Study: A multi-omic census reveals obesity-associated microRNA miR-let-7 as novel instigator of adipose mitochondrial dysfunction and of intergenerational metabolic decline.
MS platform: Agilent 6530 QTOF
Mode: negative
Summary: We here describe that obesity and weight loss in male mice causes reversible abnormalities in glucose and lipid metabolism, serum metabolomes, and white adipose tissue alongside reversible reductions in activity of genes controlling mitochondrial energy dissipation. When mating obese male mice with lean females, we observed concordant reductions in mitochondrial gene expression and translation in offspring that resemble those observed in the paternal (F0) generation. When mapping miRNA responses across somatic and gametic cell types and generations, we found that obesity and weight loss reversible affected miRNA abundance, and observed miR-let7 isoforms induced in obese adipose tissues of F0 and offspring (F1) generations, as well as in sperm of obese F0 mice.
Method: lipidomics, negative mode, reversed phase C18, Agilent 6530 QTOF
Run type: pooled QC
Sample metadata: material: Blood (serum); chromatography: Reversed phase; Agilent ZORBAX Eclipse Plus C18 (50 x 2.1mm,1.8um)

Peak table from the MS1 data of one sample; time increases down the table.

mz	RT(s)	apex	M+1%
253.029	5	1.2e3	-
232.974	5	1.8e3	-
403.120	6	1.4e3	-
293.175	8	2.1e3	-
181.068	8	1.5e3	-
155.003	8	1.4e3	-
219.002	9	1.3e3	-
292.023	10	1.2e3	-
423.140	11	1.3e3	44
171.096	11	1.1e3	-
401.133	12	1.7e3	-
703.000	12	1.4e3	-
195.080	13	1.6e3	-
301.003	13	1.1e3	-
300.009	14	1.4e3	-
415.303	15	1.2e3	-
138.018	16	1.3e3	-
475.207	16	1.2e3	-
255.009	18	1.2e3	-
1036.339	19	1.3e3	-
1648.992	36	2.4e3	-
627.017	46	1.6e3	-
421.155	46	2.7e3	-
213.054	46	2.4e3	-
134.863	46	1.9e3	-
132.866	46	1.7e3	-
155.000	46	1.5e3	-
397.225	46	1.5e3	-
219.001	46	1.3e3	-
313.077	47	3.2e3	31
218.931	47	2.5e3	-
374.994	47	2.5e3	-
607.355	47	2.1e3	-
121.029	47	1.7e3	-
939.584	47	1.5e3	55
311.168	47	1.3e3	-
501.296	47	2.7e3	-
169.120	47	2.7e3	-
871.515	47	2.4e3	51
453.282	47	2.3e3	-
563.329	47	2.0e3	-
249.147	47	2.0e3	-
456.993	47	1.7e3	-
193.118	47	1.6e3	-
181.067	47	1.5e3	-
339.186	47	1.2e3	-
374.996	48	2.3e3	-
269.212	48	2.2e3	-
292.025	48	1.7e3	-
376.101	48	1.3e3	-
138.018	48	1.2e3	-
507.269	48	1.2e3	-
240.163	48	1.2e3	-
415.302	48	1.2e3	-
821.487	48	1.1e3	67
255.008	48	1.1e3	-
197.960	48	2.8e3	-
239.058	48	2.1e3	-
620.297	48	2.0e3	-
101.001	48	1.9e3	-
150.996	48	1.8e3	-
389.287	48	1.8e3	36
698.312	48	1.6e3	-
243.189	48	1.4e3	-
327.181	48	1.2e3	-
215.032	49	2.8e3	-
217.116	49	2.5e3	-
233.022	49	2.0e3	-
777.467	49	1.7e3	48
341.113	49	1.6e3	-
283.258	49	1.5e3	-
283.030	49	1.3e3	-
315.251	49	1.2e3	-
293.048	49	3.2e3	-
295.224	49	3.2e3	-
326.181	49	2.6e3	-
279.228	49	1.9e3	-
407.187	49	1.6e3	-
227.198	49	1.6e3	-
433.214	49	1.4e3	-
256.232	49	1.2e3	-
733.441	50	1.8e3	49
405.188	50	1.6e3	-
300.014	50	1.3e3	-
601.336	50	1.2e3	-
283.260	50	1.4e3	-
608.312	50	1.2e3	-
503.305	50	1.2e3	-
1246.189	51	1.8e3	-
1214.182	52	2.2e3	-
1198.186	52	1.6e3	-
1077.986	52	1.3e3	-
989.037	52	2.8e3	-
1186.150	52	2.4e3	-
1051.949	52	2.2e3	-
1042.033	52	1.4e3	-
989.329	53	3.2e3	-
337.205	53	2.8e3	-
1092.142	54	2.8e3	-
1116.140	54	1.8e3	-
